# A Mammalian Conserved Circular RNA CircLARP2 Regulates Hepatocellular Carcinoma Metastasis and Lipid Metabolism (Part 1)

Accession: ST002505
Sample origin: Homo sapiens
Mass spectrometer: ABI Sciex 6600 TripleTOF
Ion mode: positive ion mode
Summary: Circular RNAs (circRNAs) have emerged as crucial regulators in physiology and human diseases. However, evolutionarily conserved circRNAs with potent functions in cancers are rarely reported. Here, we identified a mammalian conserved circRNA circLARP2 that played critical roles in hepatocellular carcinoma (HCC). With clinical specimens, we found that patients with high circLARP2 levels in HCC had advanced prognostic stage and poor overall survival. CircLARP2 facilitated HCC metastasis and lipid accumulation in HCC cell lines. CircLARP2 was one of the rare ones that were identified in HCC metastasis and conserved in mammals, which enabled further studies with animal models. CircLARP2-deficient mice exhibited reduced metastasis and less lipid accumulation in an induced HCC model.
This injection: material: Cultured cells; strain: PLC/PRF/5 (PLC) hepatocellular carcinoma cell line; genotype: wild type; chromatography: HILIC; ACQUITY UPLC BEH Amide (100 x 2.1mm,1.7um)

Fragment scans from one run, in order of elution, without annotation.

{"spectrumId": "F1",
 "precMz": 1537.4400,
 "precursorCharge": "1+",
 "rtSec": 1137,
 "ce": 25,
 "masses": [391.3504,417.3690,431.3852,432.3909,759.6948,760.7001,785.7142,786.7150,799.7279,800.7314],
 "heights": [5,3,5,2,12,13,6,5,89,100]}

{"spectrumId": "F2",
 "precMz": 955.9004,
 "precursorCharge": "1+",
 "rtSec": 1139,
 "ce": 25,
 "masses": [85.1016,537.5234,565.5568,677.6815,955.8995],
 "heights": [1,1,1,1,100]}

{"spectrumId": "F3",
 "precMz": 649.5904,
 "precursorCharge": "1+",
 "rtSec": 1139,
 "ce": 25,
 "masses": [81.0703,95.0857,109.1012,121.1010,135.1165,147.1164,149.1321,161.1321,163.1477,175.1478,189.1633,201.1633,367.3350,649.5877],
 "heights": [11,16,14,9,15,11,13,15,9,12,9,9,13,100]}

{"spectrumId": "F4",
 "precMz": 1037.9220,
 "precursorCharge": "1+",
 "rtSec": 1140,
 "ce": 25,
 "masses": [214.1531,305.2453,389.3370,643.5374,645.5567,671.5721,699.6037,727.6339,755.6652,1037.9216],
 "heights": [1,1,2,1,1,14,1,1,7,100]}

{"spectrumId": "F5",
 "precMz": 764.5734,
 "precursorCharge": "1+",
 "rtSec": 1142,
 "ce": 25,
 "masses": [102.1279,109.1014,184.0729,465.3913,467.4096,547.4720,623.5002],
 "heights": [100,2,5,3,3,2,2]}

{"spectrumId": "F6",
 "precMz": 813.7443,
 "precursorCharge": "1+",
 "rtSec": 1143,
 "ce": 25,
 "masses": [95.0856,109.1012,135.1162,147.1163,149.1312,161.1323,175.1468,184.0729,369.3508,445.4007,813.7436],
 "heights": [1,1,1,1,1,1,1,17,3,28,100]}

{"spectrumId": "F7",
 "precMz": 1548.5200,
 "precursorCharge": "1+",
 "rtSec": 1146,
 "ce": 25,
 "masses": [95.0857,109.1012,135.1165,147.1164,149.1321,161.1321,175.1476,189.1632,203.1790,233.2257,243.2101,259.2414,369.3505,370.3540],
 "heights": [3,3,7,9,4,10,4,3,3,3,4,3,100,35]}

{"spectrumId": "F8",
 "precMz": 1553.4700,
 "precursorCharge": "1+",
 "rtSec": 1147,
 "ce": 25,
 "masses": [369.3508,419.3848,420.3889,787.7281,788.7315],
 "heights": [3,26,8,99,100]}

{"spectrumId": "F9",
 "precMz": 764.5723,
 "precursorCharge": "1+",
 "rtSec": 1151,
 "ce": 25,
 "masses": [95.0857,102.1279,184.0735,467.4097],
 "heights": [3,100,5,4]}

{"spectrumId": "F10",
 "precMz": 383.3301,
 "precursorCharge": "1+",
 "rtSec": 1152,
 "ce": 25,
 "masses": [81.0703,95.0858,97.1014,109.1013,123.1166,135.1167,149.1326,163.1478,175.1478,189.1628,247.2418,301.2888,313.2884,383.3274],
 "heights": [5,4,2,4,2,2,2,2,2,1,2,4,2,100]}

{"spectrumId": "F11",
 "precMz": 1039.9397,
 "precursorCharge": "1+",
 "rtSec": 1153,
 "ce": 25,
 "masses": [79.0045,161.1319,184.0725,318.1641,392.3186,417.3705,643.5376,645.5579,671.5717,673.5905,757.6888,835.9208,1039.9362],
 "heights": [1,1,2,1,1,2,1,4,11,2,4,1,100]}

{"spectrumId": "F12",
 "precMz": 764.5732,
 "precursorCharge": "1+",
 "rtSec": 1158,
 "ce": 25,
 "masses": [81.0702,95.0857,102.1279,109.1012,184.0730,301.8520,467.4103,491.4056,575.5040],
 "heights": [2,3,100,3,4,2,3,2,2]}

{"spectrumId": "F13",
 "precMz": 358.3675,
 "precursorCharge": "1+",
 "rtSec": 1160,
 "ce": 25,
 "masses": [80.9479,90.9769,96.9219,102.1275,107.9668,127.0770,269.8386,270.9191,335.9376,340.3553,358.3671],
 "heights": [1,1,2,1,1,1,1,1,1,1,100]}

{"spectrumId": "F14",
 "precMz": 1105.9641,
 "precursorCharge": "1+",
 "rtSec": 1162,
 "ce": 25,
 "masses": [737.6188,1105.9629],
 "heights": [31,100]}

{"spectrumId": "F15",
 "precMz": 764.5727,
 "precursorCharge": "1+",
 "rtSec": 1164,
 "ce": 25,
 "masses": [95.0856,102.1278,184.0732,465.3928,467.4054,491.4086,519.4381],
 "heights": [2,100,4,3,4,2,2]}

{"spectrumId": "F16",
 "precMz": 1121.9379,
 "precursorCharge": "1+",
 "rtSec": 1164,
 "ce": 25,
 "masses": [77.7191,81.7956,98.8431,173.3681,173.8054,216.4925,388.5790],
 "heights": [59,68,80,69,63,100,76]}

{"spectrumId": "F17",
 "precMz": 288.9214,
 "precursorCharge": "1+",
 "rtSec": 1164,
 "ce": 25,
 "masses": [80.9481,82.9452,90.9769,109.0285,127.0387,213.7698,220.9339,271.1698,288.9210],
 "heights": [3,2,100,3,5,2,56,5,2]}

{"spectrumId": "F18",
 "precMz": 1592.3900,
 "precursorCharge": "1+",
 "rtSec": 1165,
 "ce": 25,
 "masses": [81.0702,95.0858,107.0856,109.1012,121.1013,123.1169,135.1163,147.1170,149.0231,149.1323,150.0259,161.1321,163.1480,167.0338],
 "heights": [26,29,13,23,18,20,14,9,100,17,10,9,10,11]}

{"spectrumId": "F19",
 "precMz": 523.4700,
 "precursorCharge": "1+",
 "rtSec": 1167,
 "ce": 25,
 "masses": [80.9479,81.0703,83.0859,85.1015,95.0858,97.1012,109.1013,111.1163,123.1167,137.1323,183.1725,211.2053,239.2361,523.4672],
 "heights": [2,12,9,15,23,8,14,4,8,6,3,8,5,100]}

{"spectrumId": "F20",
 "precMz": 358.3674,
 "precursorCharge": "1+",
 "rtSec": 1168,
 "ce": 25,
 "masses": [80.9481,90.9770,96.9218,102.1281,109.1011,161.0173,204.1732,298.1442,340.3568,358.3671],
 "heights": [2,1,2,1,1,1,1,1,1,100]}

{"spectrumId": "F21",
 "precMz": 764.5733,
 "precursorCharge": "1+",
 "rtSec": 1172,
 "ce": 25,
 "masses": [102.1279,184.0729,467.4075,575.5012,623.5027],
 "heights": [100,4,4,2,2]}

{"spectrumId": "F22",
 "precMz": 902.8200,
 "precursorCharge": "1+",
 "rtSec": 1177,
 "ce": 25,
 "masses": [81.0703,83.0859,95.0858,97.1014,109.1011,111.1173,121.1013,135.1165,247.2413,265.2522,339.2894,575.5026,603.5333,631.5648],
 "heights": [5,4,7,4,4,3,4,5,3,9,3,3,100,3]}

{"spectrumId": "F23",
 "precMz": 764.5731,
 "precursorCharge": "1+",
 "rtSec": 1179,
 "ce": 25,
 "masses": [102.1279,184.0736,467.4074,575.5035],
 "heights": [100,6,5,2]}

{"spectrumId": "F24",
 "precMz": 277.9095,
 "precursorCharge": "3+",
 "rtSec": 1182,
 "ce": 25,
 "masses": [80.9483,90.9769,107.9670,243.1218,260.1642,260.2037],
 "heights": [5,100,5,4,3,2]}

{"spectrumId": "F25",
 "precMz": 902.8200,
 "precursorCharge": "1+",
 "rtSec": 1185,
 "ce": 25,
 "masses": [81.0702,83.0856,95.0856,97.1015,109.1012,121.1010,135.1167,247.2419,265.2522,339.2886,575.5013,577.5181,603.5331,631.5657],
 "heights": [5,3,5,4,4,3,4,2,9,3,2,2,100,2]}

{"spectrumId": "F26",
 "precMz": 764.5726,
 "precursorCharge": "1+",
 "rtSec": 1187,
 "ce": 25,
 "masses": [102.1279,184.0728,465.3940,467.4081,519.4373],
 "heights": [100,4,3,3,2]}

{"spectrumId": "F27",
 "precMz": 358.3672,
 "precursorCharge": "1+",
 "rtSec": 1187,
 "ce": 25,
 "masses": [80.9479,88.1124,90.9770,96.9219,102.1273,213.7968,340.3566,341.2308,358.3671],
 "heights": [1,1,1,2,1,1,1,1,100]}

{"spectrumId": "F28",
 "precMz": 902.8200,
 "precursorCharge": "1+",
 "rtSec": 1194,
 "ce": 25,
 "masses": [81.0702,83.0858,95.0857,97.1013,109.1012,111.1168,121.1009,135.1165,247.2412,265.2523,339.2889,575.5002,603.5333,631.5637],
 "heights": [4,4,7,5,5,4,3,4,3,8,2,3,100,3]}

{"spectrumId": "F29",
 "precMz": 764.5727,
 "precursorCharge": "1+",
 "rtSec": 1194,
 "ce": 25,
 "masses": [102.1279,184.0733,467.4079,547.4671,575.5038],
 "heights": [100,4,4,2,2]}

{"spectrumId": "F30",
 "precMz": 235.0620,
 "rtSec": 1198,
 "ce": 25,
 "masses": [81.0703,95.0856,98.9192,107.9665,109.1012,119.0853,121.1012,133.1009,135.1165,147.1162,161.1322,217.1602,217.1945,218.1098],
 "heights": [18,28,50,18,17,14,27,19,18,15,16,14,100,48]}

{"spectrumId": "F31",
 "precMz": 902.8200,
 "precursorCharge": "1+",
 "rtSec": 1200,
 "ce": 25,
 "masses": [81.0703,83.0860,95.0857,97.1014,109.1012,111.1167,121.1011,135.1165,149.1319,247.2403,265.2519,339.2884,575.5001,603.5333],
 "heights": [5,4,7,4,4,2,4,4,2,3,8,2,3,100]}

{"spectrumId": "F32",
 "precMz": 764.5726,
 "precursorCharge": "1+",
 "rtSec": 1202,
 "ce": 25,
 "masses": [102.1279,184.0737,465.3934,467.4089,493.4259],
 "heights": [100,4,2,3,2]}

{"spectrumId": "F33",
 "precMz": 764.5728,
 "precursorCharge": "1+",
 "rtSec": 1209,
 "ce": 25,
 "masses": [102.1278,184.0720,465.3966,467.4074,547.4741,575.5010],
 "heights": [100,3,2,4,2,2]}

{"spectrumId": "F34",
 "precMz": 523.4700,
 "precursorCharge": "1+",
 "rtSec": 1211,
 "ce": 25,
 "masses": [80.9478,81.0703,83.0859,85.1015,95.0857,97.1016,109.1013,111.1163,123.1169,137.1315,183.1727,211.2058,239.2342,523.4661],
 "heights": [3,13,9,16,23,9,14,4,10,5,3,9,5,100]}

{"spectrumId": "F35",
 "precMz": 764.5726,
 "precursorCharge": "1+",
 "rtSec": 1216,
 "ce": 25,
 "masses": [102.1279,184.0729,465.3902,467.4110,493.4224,519.4377,547.4644],
 "heights": [100,2,2,4,2,3,2]}

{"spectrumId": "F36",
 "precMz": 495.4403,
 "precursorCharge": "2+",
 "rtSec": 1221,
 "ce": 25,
 "masses": [81.0702,83.0858,85.1016,95.0858,97.1014,109.1012,123.1171,183.1738,239.2363,318.7914,336.8015,383.1399,439.2027,495.4398],
 "heights": [6,5,6,13,4,8,4,8,4,6,11,12,30,100]}

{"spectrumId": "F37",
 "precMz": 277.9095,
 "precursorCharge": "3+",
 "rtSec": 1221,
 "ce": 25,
 "masses": [80.9482,90.9769,107.9670,243.1213,260.1649],
 "heights": [4,100,4,4,3]}

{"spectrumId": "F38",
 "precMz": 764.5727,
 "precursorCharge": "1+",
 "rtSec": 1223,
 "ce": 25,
 "masses": [102.1279,184.0730,465.3925,467.4102,575.4994],
 "heights": [100,3,3,4,3]}

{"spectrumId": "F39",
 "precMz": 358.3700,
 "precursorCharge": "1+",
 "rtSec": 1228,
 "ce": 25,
 "masses": [80.9480,82.9452,89.0367,90.9766,95.0857,96.9217,107.9670,123.9662,164.9206,230.1970,340.3549,358.3672],
 "heights": [1,1,1,1,1,2,1,1,1,1,1,100]}

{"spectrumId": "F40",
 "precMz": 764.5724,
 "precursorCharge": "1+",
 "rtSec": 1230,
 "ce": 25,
 "masses": [102.1278,184.0730,465.3896,467.4069,493.4221],
 "heights": [100,2,2,3,2]}

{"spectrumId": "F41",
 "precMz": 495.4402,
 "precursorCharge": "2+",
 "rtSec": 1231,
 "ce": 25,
 "masses": [81.0702,83.0859,85.1014,95.0858,109.1014,123.1163,183.1742,216.9227,239.2351,318.7919,336.8015,383.1398,439.2022,495.4400],
 "heights": [6,5,8,14,10,5,7,5,4,8,11,13,30,100]}

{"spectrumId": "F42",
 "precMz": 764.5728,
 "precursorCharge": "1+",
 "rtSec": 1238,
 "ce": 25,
 "masses": [102.1279,184.0728,465.3962,467.4074,575.5001],
 "heights": [100,4,2,5,2]}

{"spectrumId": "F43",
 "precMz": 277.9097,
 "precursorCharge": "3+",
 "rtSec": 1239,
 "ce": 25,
 "masses": [80.9482,90.9769,107.9667,243.1230,260.1664],
 "heights": [3,100,4,3,4]}

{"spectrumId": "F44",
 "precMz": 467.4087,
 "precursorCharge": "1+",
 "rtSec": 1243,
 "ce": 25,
 "masses": [81.0703,83.0859,85.1015,90.9772,95.0857,97.1013,109.1012,123.1164,137.1326,155.1429,173.1163,183.1738,211.2057,467.4128],
 "heights": [19,11,20,4,36,10,34,10,5,13,4,11,11,100]}

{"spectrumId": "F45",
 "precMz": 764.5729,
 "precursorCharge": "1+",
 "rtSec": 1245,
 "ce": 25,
 "masses": [102.1279,184.0740,467.4106],
 "heights": [100,2,4]}

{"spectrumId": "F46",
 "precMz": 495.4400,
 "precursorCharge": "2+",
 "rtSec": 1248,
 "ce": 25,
 "masses": [81.0703,83.0859,85.1016,95.0858,97.1016,109.1012,183.1743,216.9222,318.7911,336.8025,383.1391,436.8919,439.2021,495.4400],
 "heights": [7,5,8,15,5,12,10,6,10,13,13,6,31,100]}

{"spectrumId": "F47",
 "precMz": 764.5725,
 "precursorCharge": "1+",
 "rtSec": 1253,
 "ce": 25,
 "masses": [102.1279,467.4074,491.4058,575.5045],
 "heights": [100,4,2,3]}

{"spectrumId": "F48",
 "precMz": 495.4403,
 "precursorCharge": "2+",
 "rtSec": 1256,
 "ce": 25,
 "masses": [81.0701,83.0860,85.1015,95.0858,109.1012,183.1741,216.9214,239.2365,318.7909,336.8015,383.1390,436.8910,439.2025,495.4400],
 "heights": [6,6,8,14,10,9,7,5,10,16,14,5,33,100]}

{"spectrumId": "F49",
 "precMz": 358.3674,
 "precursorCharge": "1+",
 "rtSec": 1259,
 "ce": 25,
 "masses": [80.9483,88.1127,90.9768,96.9220,102.1276,107.9667,161.0186,164.9197,232.0950,340.3565,358.3671],
 "heights": [1,1,1,3,1,1,1,1,1,1,100]}

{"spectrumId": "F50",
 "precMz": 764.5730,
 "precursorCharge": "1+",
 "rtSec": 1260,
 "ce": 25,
 "masses": [102.1278,184.0728,467.4102],
 "heights": [100,3,3]}

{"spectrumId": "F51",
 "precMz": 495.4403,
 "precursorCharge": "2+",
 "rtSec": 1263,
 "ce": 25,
 "masses": [81.0703,83.0861,85.1016,90.9770,95.0857,109.1013,183.1743,216.9225,318.7910,336.8019,383.1386,436.8907,439.2026,495.4400],
 "heights": [6,6,8,5,14,10,10,10,10,17,13,5,32,100]}

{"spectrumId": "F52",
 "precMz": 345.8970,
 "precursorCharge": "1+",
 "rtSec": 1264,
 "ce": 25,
 "masses": [80.9482,90.9769,158.9637,214.1745,277.9100],
 "heights": [2,100,6,2,11]}

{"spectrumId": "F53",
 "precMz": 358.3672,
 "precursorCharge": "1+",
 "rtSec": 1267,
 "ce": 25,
 "masses": [80.9480,83.1020,88.1120,90.9769,95.0862,96.9221,107.9666,233.7967,358.3672],
 "heights": [1,1,1,1,1,4,1,1,100]}

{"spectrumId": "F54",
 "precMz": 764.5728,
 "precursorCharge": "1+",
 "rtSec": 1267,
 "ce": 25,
 "masses": [102.1279,158.9635,184.0737,216.9214,226.9510,288.9216,467.4091],
 "heights": [100,2,2,3,4,5,6]}

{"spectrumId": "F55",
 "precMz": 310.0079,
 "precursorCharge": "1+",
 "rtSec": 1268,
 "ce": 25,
 "masses": [90.9769,174.0134,250.1772,265.2520,275.2009,287.0248,292.1975,293.2110,310.0080],
 "heights": [100,15,5,12,2,2,4,3,2]}

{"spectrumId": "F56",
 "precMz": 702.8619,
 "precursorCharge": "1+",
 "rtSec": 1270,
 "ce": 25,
 "masses": [89.0602,90.9769,133.0857,158.9638,184.0735,226.9510,294.9379,362.9254,430.9131],
 "heights": [4,6,5,13,6,100,7,22,7]}

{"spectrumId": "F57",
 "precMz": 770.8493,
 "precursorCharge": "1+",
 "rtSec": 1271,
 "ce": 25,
 "masses": [90.9768,158.9636,184.0730,226.9509,294.9377,362.9254,430.9122],
 "heights": [6,13,9,100,8,29,16]}

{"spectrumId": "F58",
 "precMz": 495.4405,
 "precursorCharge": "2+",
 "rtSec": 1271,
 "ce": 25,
 "masses": [81.0705,83.0858,85.1017,95.0858,109.1013,123.1170,183.1738,216.9231,239.2369,318.7925,336.8019,383.1393,439.2018,495.4399],
 "heights": [6,7,8,13,10,6,8,6,5,6,11,13,29,100]}

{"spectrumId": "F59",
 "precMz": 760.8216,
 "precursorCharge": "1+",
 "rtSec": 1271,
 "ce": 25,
 "masses": [86.0968,158.9639,184.0729,198.9565,216.9223,226.9509,352.8970,362.9256,420.8832],
 "heights": [4,3,100,2,15,25,10,4,7]}

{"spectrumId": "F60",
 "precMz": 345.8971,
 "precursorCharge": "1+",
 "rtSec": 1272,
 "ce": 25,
 "masses": [90.9769,158.9634,277.9096,302.0179,303.8917],
 "heights": [100,7,13,3,3]}

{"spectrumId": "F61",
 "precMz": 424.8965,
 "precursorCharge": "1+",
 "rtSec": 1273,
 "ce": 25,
 "masses": [90.9770,95.0856,158.9638,220.9341,288.9212,357.1455],
 "heights": [54,4,4,100,73,8]}

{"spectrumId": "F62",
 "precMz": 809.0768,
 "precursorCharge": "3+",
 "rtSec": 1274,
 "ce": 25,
 "masses": [140.1431,141.1465,184.0726,226.9509,750.5120,763.0331,809.0778,1073.9728,1074.4792,1074.9691,1143.5507,1144.0449,1144.5383,1145.0012],
 "heights": [100,7,3,8,3,3,34,4,6,5,38,51,40,7]}

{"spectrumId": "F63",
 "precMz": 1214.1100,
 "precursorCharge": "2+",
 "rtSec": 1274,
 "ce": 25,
 "masses": [90.9770,106.9506,140.1431,141.1468,158.9633,213.8114,226.9507,242.9247,362.9258,430.9141,1143.5450,1144.0516,1144.5337,1214.1123],
 "heights": [5,3,68,7,6,3,17,6,2,2,2,8,8,100]}

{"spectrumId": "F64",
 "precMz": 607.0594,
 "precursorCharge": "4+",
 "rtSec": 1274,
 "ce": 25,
 "masses": [140.1431,141.1467,226.9511,495.2650,551.3270,607.0599,762.6971,763.0318,763.3650,763.6968,1073.9771,1074.4746,1074.9762,1075.4796],
 "heights": [100,9,9,49,56,7,29,44,33,16,23,35,24,10]}

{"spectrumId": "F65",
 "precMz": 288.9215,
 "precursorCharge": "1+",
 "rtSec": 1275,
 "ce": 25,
 "masses": [90.9769,220.9340],
 "heights": [100,56]}

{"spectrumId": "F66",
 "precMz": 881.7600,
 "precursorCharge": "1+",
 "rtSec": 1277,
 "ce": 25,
 "masses": [90.9770,158.9637,200.9519,216.9230,226.9509,242.9257,336.9276,362.9272,430.9143,577.5184,599.4997,603.5350,625.5161,881.7546],
 "heights": [4,2,1,1,7,2,2,1,1,5,8,3,4,100]}

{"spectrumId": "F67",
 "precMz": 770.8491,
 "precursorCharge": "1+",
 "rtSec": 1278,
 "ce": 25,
 "masses": [90.9769,158.9638,184.0730,226.9510,294.9388,362.9254,430.9124],
 "heights": [5,10,6,100,6,32,15]}

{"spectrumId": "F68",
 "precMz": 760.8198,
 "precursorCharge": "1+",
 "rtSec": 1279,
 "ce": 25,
 "masses": [86.0967,90.9771,158.9638,184.0729,198.9558,216.9224,226.9510,352.8971,362.9260,420.8838],
 "heights": [3,2,4,100,2,16,25,11,3,7]}

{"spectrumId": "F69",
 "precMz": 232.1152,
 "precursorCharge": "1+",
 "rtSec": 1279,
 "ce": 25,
 "masses": [96.9220,106.9507,137.0594,155.0698,164.9195,169.0857,173.0808,174.1282,179.1425,197.0795,197.1157,215.0902,215.1272,232.1147],
 "heights": [12,1,1,2,6,1,7,1,1,1,1,1,3,100]}

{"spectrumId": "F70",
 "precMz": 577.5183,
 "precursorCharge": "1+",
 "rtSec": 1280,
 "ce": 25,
 "masses": [81.0702,83.0859,85.1014,95.0858,97.1014,109.1013,111.1167,121.1011,123.1169,135.1166,239.2361,265.2519,288.9212,577.5157],
 "heights": [12,11,8,18,10,11,4,6,6,7,7,8,6,100]}

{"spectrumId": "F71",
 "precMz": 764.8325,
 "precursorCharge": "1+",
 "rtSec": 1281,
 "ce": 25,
 "masses": [90.9769,102.1278,158.9639,220.9335,226.9511,242.9251,288.9211,356.9091,424.8950,467.4089,492.8822],
 "heights": [6,20,4,7,10,2,100,13,26,4,3]}

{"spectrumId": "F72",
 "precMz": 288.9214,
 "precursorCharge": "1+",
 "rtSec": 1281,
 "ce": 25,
 "masses": [90.9769,220.9339],
 "heights": [100,58]}

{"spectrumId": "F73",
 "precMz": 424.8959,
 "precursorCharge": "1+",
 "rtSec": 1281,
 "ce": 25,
 "masses": [90.9769,158.9641,220.9339,288.9212,357.1470],
 "heights": [46,3,100,75,3]}

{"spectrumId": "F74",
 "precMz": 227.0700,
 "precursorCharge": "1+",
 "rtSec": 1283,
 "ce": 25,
 "masses": [84.9601,90.9769,158.9637],
 "heights": [3,100,17]}

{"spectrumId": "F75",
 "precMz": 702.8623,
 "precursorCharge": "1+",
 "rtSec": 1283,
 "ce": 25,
 "masses": [90.9769,158.9638,184.0727,226.9509,294.9383,304.8952,362.8665,362.9247,430.9132],
 "heights": [5,13,3,100,7,3,3,23,8]}

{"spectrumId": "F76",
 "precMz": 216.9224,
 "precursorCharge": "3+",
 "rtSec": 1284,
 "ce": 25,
 "masses": [80.9482,89.0600,90.9769,101.0599,111.0442,129.0545,133.1011,143.0700,147.1162,148.9351,155.0699,161.1321,173.0805,199.0956],
 "heights": [100,5,36,2,16,8,2,3,2,3,45,2,49,8]}

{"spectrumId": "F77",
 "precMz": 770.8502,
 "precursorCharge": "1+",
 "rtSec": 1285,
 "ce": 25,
 "masses": [90.9767,158.9636,184.0724,226.9509,294.8727,294.9373,304.8952,362.8663,362.9251,430.8491,430.9123],
 "heights": [6,13,6,100,2,6,5,5,32,4,16]}

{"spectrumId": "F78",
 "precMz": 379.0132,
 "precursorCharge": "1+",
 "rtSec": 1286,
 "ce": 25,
 "masses": [90.9770,106.9507,158.9635,174.9377,236.8777,242.9246,252.8727,254.8881,276.8733,278.9236,290.9252,295.9272,296.9343,337.9732],
 "heights": [25,100,16,66,10,24,11,13,14,12,11,12,16,54]}

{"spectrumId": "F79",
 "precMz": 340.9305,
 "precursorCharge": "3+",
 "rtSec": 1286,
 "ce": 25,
 "masses": [80.9483,90.9769,95.0858,97.1014,109.1013,146.9117,164.9225,178.9021,204.9560,232.9093,263.2372,272.9434,299.0612,299.2572],
 "heights": [12,100,17,13,11,17,15,11,66,36,13,50,32,52]}

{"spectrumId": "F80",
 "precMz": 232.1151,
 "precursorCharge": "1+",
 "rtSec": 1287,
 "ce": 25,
 "masses": [96.9220,137.0594,149.0473,155.0695,164.9198,173.0807,173.0963,179.1422,197.0816,197.1165,205.9888,215.0903,215.1275,232.1148],
 "heights": [9,1,1,1,18,6,1,1,1,1,1,1,2,100]}

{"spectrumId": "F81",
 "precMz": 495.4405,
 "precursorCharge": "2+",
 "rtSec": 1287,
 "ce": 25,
 "masses": [81.0701,83.0858,85.1014,95.0859,97.1012,109.1009,183.1739,239.2364,318.7909,336.8012,383.1403,436.8923,439.2022,495.4401],
 "heights": [5,6,7,12,5,11,10,4,8,11,10,5,27,100]}

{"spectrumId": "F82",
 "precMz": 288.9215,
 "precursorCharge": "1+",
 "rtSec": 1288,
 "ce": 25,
 "masses": [90.9769,220.9340],
 "heights": [100,57]}

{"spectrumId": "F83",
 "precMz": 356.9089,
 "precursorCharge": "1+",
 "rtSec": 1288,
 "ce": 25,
 "masses": [90.9769,220.9340,288.9212],
 "heights": [53,100,49]}

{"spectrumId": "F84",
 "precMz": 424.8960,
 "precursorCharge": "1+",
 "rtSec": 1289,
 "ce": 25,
 "masses": [90.9769,158.9638,220.9340,288.9212],
 "heights": [50,3,100,76]}

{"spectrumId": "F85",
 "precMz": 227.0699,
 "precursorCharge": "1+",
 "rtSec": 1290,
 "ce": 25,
 "masses": [84.9601,90.9769,125.9861,143.9966,158.9637],
 "heights": [6,100,3,4,17]}

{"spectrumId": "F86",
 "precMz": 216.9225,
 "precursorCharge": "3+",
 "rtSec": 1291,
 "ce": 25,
 "masses": [80.9482,89.0600,90.9769,101.0600,111.0441,129.0545,133.1009,143.0706,147.1161,148.9353,155.0699,161.1320,173.0805,199.0960],
 "heights": [100,5,35,3,18,8,3,3,2,3,48,2,50,9]}

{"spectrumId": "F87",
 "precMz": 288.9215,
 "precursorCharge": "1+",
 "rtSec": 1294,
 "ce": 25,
 "masses": [90.9769,220.9339],
 "heights": [100,57]}

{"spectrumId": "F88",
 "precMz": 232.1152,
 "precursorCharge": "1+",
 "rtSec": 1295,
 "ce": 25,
 "masses": [96.9222,137.0593,155.0696,161.1315,164.9198,173.0806,179.1418,215.0910,215.1276,232.1147],
 "heights": [8,1,2,1,41,9,1,1,3,100]}

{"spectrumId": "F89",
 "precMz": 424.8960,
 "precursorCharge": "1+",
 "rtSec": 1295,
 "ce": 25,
 "masses": [90.9769,158.9633,220.9340,288.9212,356.8481],
 "heights": [51,3,100,72,5]}

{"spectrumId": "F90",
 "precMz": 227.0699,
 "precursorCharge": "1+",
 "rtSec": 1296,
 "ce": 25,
 "masses": [84.9601,90.9769,125.9861,143.9966,158.9637,163.0274],
 "heights": [9,100,5,7,17,3]}

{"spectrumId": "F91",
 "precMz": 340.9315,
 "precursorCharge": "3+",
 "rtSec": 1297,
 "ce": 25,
 "masses": [80.9483,83.0857,90.9769,95.0857,97.1012,146.9120,158.9635,164.9213,204.9564,232.9096,263.2362,272.9438,299.0607,299.2572],
 "heights": [28,10,100,12,9,8,8,15,60,21,8,52,22,38]}
